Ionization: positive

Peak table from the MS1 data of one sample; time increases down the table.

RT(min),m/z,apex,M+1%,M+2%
1.27,836.113,2.0e1,-,-
1.27,576.100,1.9e1,-,-
1.27,158.961,1.6e1,-,-
1.28,739.163,2.9e1,-,-
1.28,325.110,2.4e1,-,-
1.28,384.077,2.3e1,-,-
1.29,396.037,7.3e1,-,-
1.29,152.056,7.0e1,-,-
1.31,365.097,7.1e1,-,-
1.32,136.062,8.6e1,-,-
1.32,386.031,6.3e1,-,-
1.32,503.206,5.5e1,-,-
1.33,124.040,5.7e1,-,-
1.34,175.112,2.6e1,-,-
1.34,382.077,8.9e1,-,-
1.34,158.968,2.0e1,-,-
1.36,589.073,5.7e1,-,-
1.36,588.071,2.9e1,-,-
1.36,157.014,2.7e1,-,-
1.36,287.977,2.0e1,-,-
1.38,169.011,1.8e1,-,-
1.39,382.084,7.0e1,-,-
1.39,230.995,4.3e1,-,-
1.40,419.964,4.1e1,-,-
1.40,175.025,3.6e1,-,-
1.40,102.054,2.2e1,-,-
1.40,158.966,1.9e1,-,-
1.41,492.180,5.1e1,-,-
1.41,408.008,2.9e1,-,-
1.41,127.040,2.7e1,-,-
1.41,157.018,2.3e1,-,-
1.41,268.962,1.9e1,-,-
1.41,349.073,1.9e1,-,-
1.41,145.015,1.8e1,-,-
1.41,246.986,1.8e1,-,-
1.42,123.053,3.0e1,-,-
1.43,104.053,6.9e1,-,-
1.43,269.972,3.5e1,-,-
1.43,407.999,2.5e1,-,-
1.43,420.986,1.7e1,-,-
1.44,130.048,4.3e1,-,-
1.47,141.959,2.9e1,-,-
1.48,601.076,2.6e1,-,-
1.49,462.983,3.7e1,-,-
1.49,277.030,2.9e1,-,-
1.49,461.977,2.3e1,-,-
1.49,463.992,1.9e1,-,-
1.50,449.976,7.2e1,-,-
1.50,227.017,5.2e1,-,-
1.50,141.019,3.4e1,-,-
1.50,228.048,3.2e1,-,-
1.50,244.988,2.3e1,-,-
1.51,113.025,5.8e1,-,-
1.51,450.980,5.5e1,-,-
1.51,143.033,4.7e1,-,-
1.51,322.087,2.3e1,-,-
1.51,222.061,4.9e1,-,-
1.51,141.016,4.3e1,-,-
1.52,157.015,4.6e1,-,-
1.52,147.028,2.9e1,-,-
1.52,442.981,2.5e1,-,-
1.52,426.017,1.7e1,-,-
1.53,157.010,5.6e1,-,-
1.53,111.008,5.2e1,-,-
1.53,544.072,3.9e1,-,-
1.53,175.028,2.8e1,-,-
1.54,230.989,6.2e1,-,-
1.54,307.077,4.5e1,-,-
1.54,588.068,4.1e1,-,-
1.54,287.984,1.9e1,-,-
1.55,248.032,3.7e1,-,-
1.56,406.141,4.0e1,-,-
1.56,307.085,3.6e1,-,-
1.56,229.154,7.7e1,-,-
1.56,201.959,1.6e1,-,-
1.57,348.078,3.9e1,-,-
1.57,158.962,2.1e1,-,-
1.59,674.194,4.3e1,-,-
1.59,275.995,2.8e1,-,-
1.59,175.114,2.1e1,-,-
1.60,346.120,3.3e1,-,-
1.60,393.982,1.6e1,-,-
1.61,130.969,2.0e1,-,-
1.62,188.096,1.8e1,-,-
1.62,127.038,2.0e1,-,-
1.65,170.084,2.3e1,-,-
1.65,187.110,1.8e1,-,-
1.66,396.034,1.9e1,-,-
1.67,256.129,3.9e1,-,-
1.67,121.066,2.7e1,-,-
1.67,104.108,1.9e1,-,-
1.67,322.080,1.9e1,-,-
1.71,128.950,2.2e1,-,-
1.73,229.162,2.6e1,-,-
1.74,127.038,2.1e1,-,-
1.75,128.954,2.6e1,-,-
1.76,141.961,5.4e1,-,-
1.76,158.962,4.0e1,-,-
1.76,148.059,2.8e1,-,-
1.78,121.068,5.2e1,-,-
1.78,104.104,1.7e1,-,-
1.79,121.064,5.9e1,-,-
1.79,160.108,2.0e1,-,-
1.80,556.138,8.5e1,18,-
1.80,190.069,4.4e1,-,-
1.80,698.063,3.5e1,-,-
1.80,794.062,2.9e1,-,-
1.81,516.123,3.3e1,-,-
1.82,360.142,3.2e1,-,-
1.82,257.562,2.2e1,-,-
1.82,148.062,2.2e1,-,-
1.82,334.139,2.1e1,-,-
1.83,816.287,3.3e1,-,-
1.84,130.967,1.9e1,-,-
1.86,394.992,2.0e1,-,-
1.86,261.008,2.0e1,-,-
1.87,524.197,8.8e1,-,-
1.87,119.047,6.5e1,-,-
1.87,148.056,2.6e1,-,-
1.88,119.051,5.8e1,11,-
1.88,243.044,4.3e1,-,-
1.88,189.955,3.3e1,-,-
1.88,290.135,1.6e1,-,-
1.89,308.582,6.2e1,-,-
1.89,275.563,6.0e1,-,-
1.89,217.959,2.6e1,-,-
1.89,152.056,5.5e1,-,-
1.89,113.964,3.8e1,-,-
1.89,328.148,3.5e1,-,-
1.89,213.983,2.3e1,-,-
1.90,261.983,3.3e1,-,-
1.90,159.027,2.4e1,-,-
1.92,233.147,5.7e1,-,-
1.92,142.051,5.5e1,-,-
1.92,188.057,3.7e1,-,-
1.92,219.052,1.9e1,-,-
1.93,189.123,4.5e1,-,-
1.95,205.037,8.7e1,-,-
1.95,158.963,3.6e1,-,-
1.96,449.231,2.5e1,-,-
1.97,613.163,5.4e1,-,-
1.98,588.113,3.0e1,-,-
1.98,268.500,2.1e1,-,-
2.00,237.090,1.8e1,-,-
2.00,916.318,2.8e1,-,-
2.00,186.962,2.1e1,-,-
2.03,258.149,4.8e1,-,-
2.03,116.072,4.1e1,-,-
2.04,193.127,1.9e1,-,-
2.05,137.046,5.0e1,-,-
2.05,474.219,4.1e1,-,-
2.07,322.081,1.9e1,-,-
2.09,186.076,1.7e1,-,-
2.11,128.953,3.5e1,-,-
2.13,141.959,5.3e1,-,-
2.15,422.111,5.1e1,-,-
2.16,464.079,3.3e1,-,-
2.16,338.072,2.4e1,-,-
2.19,481.108,5.9e1,-,-
2.20,221.092,3.4e1,-,-
2.21,420.106,7.9e1,-,-
2.22,189.119,1.8e1,-,-
2.22,410.169,1.7e1,-,-
2.23,153.040,2.3e1,-,-
2.24,574.144,1.7e1,-,-
2.25,269.110,3.4e1,-,-
2.27,151.095,2.7e1,-,-
2.27,335.132,8.3e1,-,-
2.27,160.075,7.9e1,-,-
2.27,306.042,3.0e1,-,-
2.28,351.102,6.8e1,-,-
2.30,540.139,2.7e1,-,-
2.30,109.027,1.7e1,-,-
2.31,141.962,3.9e1,-,-
2.32,206.055,2.2e1,-,-
2.32,268.105,1.9e1,-,-
2.33,189.124,7.9e1,-,-
2.37,314.179,4.7e1,-,-
2.38,215.139,4.4e1,-,-
2.38,113.964,5.3e1,-,-
2.38,130.967,4.5e1,-,-
2.39,158.964,8.0e1,-,-
2.40,318.174,3.2e1,-,-
2.40,375.205,1.9e1,-,-
2.42,162.021,1.7e1,-,-
2.43,321.098,7.2e1,-,-
2.43,128.953,4.4e1,-,-
2.46,130.966,3.5e1,-,-
2.46,138.056,2.5e1,-,-
2.46,281.115,2.5e1,-,-
2.49,434.166,6.3e1,-,-
2.51,321.044,5.5e1,-,-
2.51,168.016,1.9e1,-,-
2.52,219.966,6.3e1,-,-
2.53,247.965,5.1e1,-,-
2.55,131.051,7.5e1,14,-
2.55,452.169,5.2e1,25,-
2.55,107.051,2.5e1,-,-
2.58,158.961,7.0e1,-,-
2.60,344.083,6.6e1,-,-
2.60,141.960,3.2e1,-,-
2.60,362.189,2.2e1,-,-
2.61,338.101,8.3e1,-,-
2.62,128.950,4.1e1,-,-
2.62,221.078,2.1e1,-,-
2.63,295.134,3.6e1,-,-
2.64,404.147,8.4e1,-,-
2.64,353.082,1.7e1,-,-
2.66,382.175,5.1e1,-,-
2.66,132.099,1.9e1,-,-
2.66,158.964,8.1e1,-,-
2.66,227.103,5.4e1,-,-
2.67,123.046,3.7e1,-,-
2.67,757.188,2.0e1,-,-
2.70,141.957,3.6e1,-,-
2.71,242.097,6.7e1,-,-
2.72,422.159,8.4e1,-,-
2.72,173.126,2.2e1,-,-
2.74,279.131,5.7e1,-,-
2.74,281.154,5.1e1,-,-
2.75,130.965,5.8e1,-,-
2.77,130.967,5.2e1,-,-
2.78,422.164,4.2e1,-,-
2.79,260.160,6.7e1,-,-
2.79,159.035,2.5e1,-,-
2.79,145.927,2.0e1,-,-
2.79,185.126,1.9e1,-,-
2.81,141.960,4.2e1,-,-
2.81,423.179,2.1e1,-,-
2.82,332.190,1.6e1,-,-
2.85,259.044,6.0e1,-,-
2.85,159.027,2.2e1,-,-
2.86,219.050,9.1e1,-,-
2.86,132.101,4.9e1,-,-
2.88,189.124,5.8e1,-,-
2.90,347.200,2.0e1,-,-
2.92,379.141,2.4e1,-,-
2.92,344.184,1.9e1,-,-
2.93,360.212,2.8e1,-,-
2.93,186.956,2.6e1,-,-
2.94,335.113,8.0e1,-,-
2.94,135.101,6.2e1,-,-
2.96,158.962,8.8e1,-,-
2.98,141.961,3.5e1,-,-
2.98,358.192,1.8e1,-,-
2.99,128.953,5.3e1,-,-
3.00,111.020,2.2e1,-,-
3.01,374.298,2.8e1,-,-
3.01,461.230,2.1e1,-,-
3.04,299.103,7.3e1,-,-
3.04,239.150,3.8e1,-,-
3.04,303.108,1.7e1,-,-
3.05,361.121,1.8e1,-,-
3.06,113.965,5.6e1,-,-
3.06,141.958,4.3e1,-,-
3.07,111.016,1.7e1,-,-
3.11,817.192,1.9e1,-,-
3.13,157.085,6.4e1,-,-
3.13,280.131,2.2e1,-,-
3.15,111.020,2.6e1,-,-
3.16,128.952,4.6e1,-,-
3.20,700.148,6.3e1,-,-
3.20,146.061,5.3e1,-,-
3.20,192.067,3.5e1,-,-
3.20,886.213,3.2e1,-,-
3.22,207.069,6.9e1,-,-
3.22,443.029,6.5e1,-,-
3.22,594.191,4.1e1,-,-
3.23,411.084,9.1e1,-,-
3.23,295.163,4.6e1,-,-
3.23,427.068,4.3e1,-,-
3.23,165.051,4.2e1,-,-
3.23,140.048,3.8e1,-,-
3.24,406.136,9.1e1,-,-
3.24,267.136,6.5e1,-,-
3.24,420.148,3.2e1,-,-
3.25,787.196,8.1e1,-,-
3.25,237.126,7.2e1,-,-
3.26,166.088,2.5e1,-,-
3.26,177.056,1.9e1,-,-
3.30,494.161,5.7e1,-,-
3.31,545.125,1.7e1,-,-
3.32,383.102,4.6e1,-,-
3.32,195.064,2.6e1,-,-
3.32,626.166,1.7e1,-,-
3.33,171.068,4.6e1,-,-
3.33,170.058,2.6e1,-,-
3.33,213.076,1.9e1,-,-
3.34,111.019,2.8e1,-,-
3.34,625.133,2.2e1,-,-
3.34,771.213,2.2e1,-,-
3.34,169.050,1.7e1,-,-
3.36,232.174,3.8e1,-,-
3.37,773.217,1.6e1,-,-
3.37,321.125,1.6e1,-,-
3.38,581.146,2.9e1,-,-
3.39,114.087,2.1e1,-,-
3.41,551.918,6.3e1,-,-
3.41,130.965,4.5e1,-,-
3.41,552.584,2.2e1,-,-
3.42,568.109,5.8e1,-,-
3.42,111.022,2.1e1,-,-
3.42,571.254,1.7e1,-,-
3.42,341.132,3.9e1,-,-
3.42,141.961,3.6e1,-,-
3.42,147.043,3.1e1,-,-
3.43,186.956,3.1e1,-,-
3.43,339.111,1.7e1,-,-
3.44,141.958,3.3e1,-,-
3.45,449.168,4.1e1,-,-
3.45,193.080,1.9e1,-,-
3.47,693.087,6.0e1,-,-
3.47,788.236,5.4e1,-,-
3.48,307.182,3.4e1,-,-
3.48,197.082,2.9e1,-,-
3.49,757.181,6.1e1,-,-
3.49,186.960,3.1e1,-,-
3.50,613.142,2.0e1,-,-
3.54,417.232,2.2e1,-,-
3.56,457.115,7.7e1,30,-
3.56,279.139,6.0e1,-,-
3.56,127.075,6.0e1,-,-
3.56,363.106,5.9e1,-,-
3.56,325.146,3.0e1,-,-
3.56,233.985,2.4e1,-,-
3.58,144.083,3.6e1,-,-
3.59,245.187,3.2e1,-,-
3.60,603.129,7.5e1,36,15
3.60,1741.416,5.6e1,-,-
3.60,338.553,2.8e1,-,-
3.61,608.108,8.9e1,50,-
3.61,1216.225,4.4e1,-,-
3.61,564.143,4.1e1,-,-
3.61,680.075,3.7e1,-,-
3.61,597.150,3.3e1,-,-
3.61,263.139,1.9e1,-,-
3.62,694.090,4.9e1,-,-
3.64,439.195,6.2e1,-,-
3.64,501.126,4.9e1,-,-
3.64,757.177,7.5e1,-,-
3.64,149.027,1.7e1,-,-
3.65,727.196,8.1e1,-,-
3.66,727.182,9.0e1,-,-
3.68,444.215,5.5e1,-,-
3.69,452.166,3.5e1,-,-
3.69,212.162,2.4e1,-,-
3.70,147.045,6.7e1,-,-
3.70,263.146,4.9e1,-,-
3.70,565.157,2.0e1,-,-
3.71,141.961,3.5e1,-,-
3.72,744.209,2.0e1,-,-
3.73,832.197,2.1e1,-,-
3.74,128.952,5.2e1,-,-
3.75,186.957,2.8e1,-,-
3.75,667.846,1.8e1,-,-
3.75,758.186,2.8e1,-,-
3.78,113.964,5.2e1,-,-
3.80,568.109,2.0e1,-,-
3.81,604.126,2.5e1,-,-
3.81,609.609,1.7e1,-,-
3.81,603.132,8.4e1,-,-
3.81,564.146,5.6e1,-,-
3.82,579.130,8.5e1,-,-
3.82,1214.226,4.7e1,-,-
3.82,186.953,2.5e1,-,-
3.83,407.162,4.1e1,-,-
3.83,128.951,2.9e1,-,-
3.83,739.172,1.9e1,-,-
3.84,757.186,7.0e1,-,-
3.84,177.058,4.1e1,-,-
3.84,207.067,3.7e1,-,-
3.85,318.033,2.2e1,-,-
3.86,607.601,5.2e1,-,-
3.86,128.954,3.8e1,-,-
3.86,1184.294,2.6e1,-,-
3.86,636.097,2.4e1,-,-
3.86,634.060,8.3e1,-,-
3.86,608.105,7.6e1,-,-
3.86,635.069,7.1e1,-,-
3.86,1217.236,3.7e1,-,-
3.87,600.103,4.9e1,-,-
3.88,302.208,2.2e1,-,-
3.88,601.119,2.2e1,-,-
3.89,592.123,5.1e1,-,-
3.89,567.985,3.5e1,-,-
3.91,724.089,6.6e1,-,-
3.91,177.055,4.6e1,-,-
3.91,758.185,3.8e1,-,-
3.92,1175.310,4.2e1,-,-
3.94,627.159,5.9e1,-,-
3.94,681.167,3.0e1,-,-
3.94,442.129,2.8e1,-,-
3.95,667.091,6.2e1,-,-
3.97,727.200,8.7e1,-,-
3.98,325.146,4.7e1,-,-
3.98,640.771,2.2e1,-,-
3.99,186.957,3.7e1,-,-
4.02,583.155,2.1e1,-,-
4.03,207.139,6.0e1,-,-
4.03,130.967,5.2e1,-,-
